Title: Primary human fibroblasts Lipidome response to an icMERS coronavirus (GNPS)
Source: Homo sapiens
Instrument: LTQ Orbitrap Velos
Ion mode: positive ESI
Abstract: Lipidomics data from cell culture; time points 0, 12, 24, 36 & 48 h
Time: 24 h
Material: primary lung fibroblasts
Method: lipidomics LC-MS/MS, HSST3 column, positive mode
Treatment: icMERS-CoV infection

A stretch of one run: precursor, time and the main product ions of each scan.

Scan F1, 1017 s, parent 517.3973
431.3982[100],
487.4695[51],
461.3993[26],
364.3445[24],
499.4070[13],
500.4025[8],
362.3536[7],
390.2305[4],
432.3474[4],
363.3170[3],
459.2982[3],
388.4217[2],
444.4385[2],
360.3319[2]

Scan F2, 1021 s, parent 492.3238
380.2742[100],
379.2695[65],
225.1467[3],
445.3649[2],
105.0699[2],
333.2440[2],
363.2708[1],
276.2055[1],
106.0730[1],
290.2175[1],
226.1504[1],
289.2142[1]

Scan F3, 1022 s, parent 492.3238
380.2589[100],
379.2550[92],
475.3448[78],
474.5248[19],
483.7253[7],
473.7463[4],
432.2467[4],
436.3055[3],
434.4080[3],
381.1942[3],
476.1557[3],
429.2648[3],
433.2644[2],
457.3791[2]

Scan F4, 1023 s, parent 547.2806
461.3838[100],
349.2589[47],
103.0391[37],
133.0860[20],
435.3200[18],
165.0911[15],
121.0649[11],
393.3214[11],
292.2354[8],
291.2320[7],
277.2164[6],
166.0947[5],
248.2092[4],
209.1171[4]

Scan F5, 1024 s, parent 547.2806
530.4258[100],
461.3999[82],
529.4072[71],
435.3365[36],
349.2479[23],
417.2310[13],
282.2671[4],
418.2636[4],
491.4492[3],
517.4943[3],
460.4153[3],
474.5187[3],
235.0643[2],
277.2203[2]

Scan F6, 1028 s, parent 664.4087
615.4223[100],
156.9672[35],
271.0088[30],
614.7707[14],
647.5133[7],
551.4625[6],
608.3973[5],
573.2920[4],
229.0731[4],
646.4677[4],
501.3791[4],
385.1424[3],
552.5311[2],
613.7953[2]

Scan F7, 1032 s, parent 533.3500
515.3630[100],
516.3525[91],
475.4062[27],
497.3776[21],
524.7665[19],
473.3811[16],
421.3960[15],
445.3492[13],
525.4512[12],
477.3893[12],
501.2700[12],
459.2380[11],
425.2359[10],
498.5354[10]

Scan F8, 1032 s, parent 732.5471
133.0860[100],
184.0733[32],
177.1120[26],
117.0911[13],
131.0701[5],
97.1012[4],
111.1170[4],
175.0959[3],
221.1378[3],
257.2467[3],
169.1946[2],
99.1168[2],
113.1324[2],
213.2210[2]

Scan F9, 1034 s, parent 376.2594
358.2877[100],
359.3130[63],
341.1244[25],
293.2598[16],
302.2651[15],
292.1998[13],
257.2293[9],
316.2694[9],
320.3196[8],
209.1909[7],
313.2249[6],
330.3864[6],
267.0849[6],
344.3410[6]

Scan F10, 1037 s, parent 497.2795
441.2881[100],
479.4213[18],
442.2447[15],
480.4592[12],
437.3710[6],
465.4204[5],
439.4750[4],
451.2206[3],
367.3284[2],
464.0851[2],
325.3202[2],
478.5645[2],
323.3024[2],
461.4375[2]

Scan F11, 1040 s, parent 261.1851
243.1548[100],
191.1124[54],
205.1173[47],
149.0899[40],
177.0839[19],
219.2458[18],
203.1025[18],
163.1053[14],
135.0025[12],
187.1316[11],
189.2279[8],
201.1367[7],
217.2056[7],
215.1175[6]

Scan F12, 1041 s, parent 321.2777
209.1186[100],
303.2458[80],
263.2490[13],
265.2111[9],
304.1505[8],
285.2640[7],
151.1463[6],
275.2311[5],
195.1573[5],
237.2093[5],
179.1093[4],
211.0849[4],
223.2349[4],
149.0881[4]

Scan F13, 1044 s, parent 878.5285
843.4510[100],
271.0334[84],
385.0356[26],
861.7289[23],
499.2482[20],
613.3818[15],
791.6724[12],
801.5920[10],
860.5654[8],
229.1510[7],
457.3348[6],
403.3126[6],
842.2841[6],
571.3179[5]

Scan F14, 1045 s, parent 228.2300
211.2032[100],
210.1488[78],
193.2132[40],
175.1343[25],
186.1386[23],
166.1233[22],
170.1068[21],
182.1905[16],
169.1198[9],
151.1080[9],
158.0619[7],
140.1667[6],
219.7626[4],
164.1922[4]

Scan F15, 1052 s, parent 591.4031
534.4138[100],
575.4805[42],
584.1870[28],
533.4233[23],
574.5276[23],
532.5094[6],
480.5061[5],
556.4582[5],
548.5046[4],
583.0416[4],
479.4981[4],
530.4603[3],
490.5063[3],
557.4727[3]

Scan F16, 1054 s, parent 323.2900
305.2354[100],
287.2345[21],
123.0322[14],
191.1440[10],
267.1378[10],
177.1889[7],
149.1554[6],
277.2643[6],
201.1611[6],
193.2272[5],
265.1997[5],
263.0096[5],
163.1156[5],
210.1455[5]

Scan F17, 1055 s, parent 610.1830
355.0703[100],
285.0099[27],
221.0844[24],
299.0620[21],
149.0450[17],
239.0950[16],
281.0514[11],
415.0368[10],
400.9850[10],
418.9957[8],
344.9769[5],
167.0556[5],
266.9990[3],
225.0432[3]

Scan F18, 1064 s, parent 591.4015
533.3799[100],
574.4115[28],
573.3770[11],
532.4901[5],
531.4124[5],
534.3036[3],
479.3714[2],
478.4109[2],
535.3765[2],
556.4221[2],
555.4711[2],
440.5349[1],
559.3904[1],
545.4401[1]

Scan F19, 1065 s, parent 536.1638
299.0619[100],
281.0512[56],
149.0450[47],
415.0367[42],
344.9764[20],
359.0287[15],
167.0555[15],
221.0843[11],
223.0634[9],
341.0177[7],
239.0947[6],
326.9652[4],
225.0432[3],
503.1085[3]

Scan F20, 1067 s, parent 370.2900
227.1276[100],
165.0908[35],
121.0648[24],
335.2944[21],
328.0818[20],
352.3212[18],
133.0862[14],
164.1153[9],
144.1021[8],
317.2849[7],
163.1105[6],
109.1015[5],
349.6873[4],
211.8088[4]

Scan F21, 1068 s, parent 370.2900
353.2585[100],
227.1129[82],
352.4246[32],
310.3029[1],
328.1582[1],
335.3045[1]

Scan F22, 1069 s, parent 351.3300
333.3070[100],
315.3267[22],
151.0999[16],
191.1550[15],
109.1029[8],
334.2776[7],
193.2441[5],
305.3332[5],
123.0771[4],
229.1258[4],
149.1177[3],
293.2868[3],
209.2060[3],
165.1626[3]

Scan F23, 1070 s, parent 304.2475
286.2675[100],
287.2040[37],
248.2736[36],
149.1707[9],
192.0575[9],
216.1894[8],
191.0929[7],
262.0653[7],
199.2520[7],
206.1393[6],
272.2816[6],
234.1659[6],
276.2796[6],
180.2200[5]

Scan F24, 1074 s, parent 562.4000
545.4052[100],
450.4328[72],
544.3930[66],
553.6099[23],
504.5475[16],
502.4847[16],
475.2981[14],
501.5930[11],
517.5355[11],
527.6165[10],
476.5091[10],
449.3864[9],
432.3743[9],
499.0948[9]

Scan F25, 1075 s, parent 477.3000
102.1278[100],
365.1780[64],
364.1755[46],
421.2416[15],
309.1148[9],
308.1127[8],
363.1725[8],
459.3871[5],
415.3872[4],
123.1165[4],
109.1011[4],
149.0583[3],
106.9002[3],
357.1484[3]

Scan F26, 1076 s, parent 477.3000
421.3071[100],
420.3425[34],
459.4396[12],
365.2697[10],
364.2886[6],
419.3987[5],
460.3788[5],
422.1232[2],
417.4017[2],
415.4850[2],
441.5101[2],
363.2578[1],
403.4074[1],
458.5565[1]

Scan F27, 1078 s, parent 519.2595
501.3548[100],
460.3321[71],
459.3910[56],
461.4217[33],
502.5403[31],
503.2254[22],
407.4356[20],
483.4782[17],
431.4888[13],
281.1390[12],
473.4208[11],
508.1788[10],
443.3220[9],
484.2991[9]

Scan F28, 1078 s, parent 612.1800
357.0677[100],
355.0703[63],
356.0707[38],
221.0842[26],
417.0350[15],
149.0450[15],
285.0100[15],
299.0619[14],
239.0948[14],
301.0588[13],
287.0070[11],
223.0805[8],
281.0513[8],
402.9831[8]

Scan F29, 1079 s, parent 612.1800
357.0822[100],
355.0709[50],
356.0866[33],
579.2778[9],
595.3188[8],
594.4880[8],
281.1112[5],
373.2058[4],
371.1149[4],
593.4677[4],
221.0616[4],
283.0996[3],
268.9680[3],
551.4370[2]

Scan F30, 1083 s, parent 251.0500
233.1582[100],
205.1862[12],
175.0885[10],
193.2073[10],
215.1881[10],
122.9806[9],
191.1360[8],
209.1125[7],
163.1527[7],
167.1574[6],
177.1552[5],
165.1720[5],
234.1095[5],
187.1960[4]
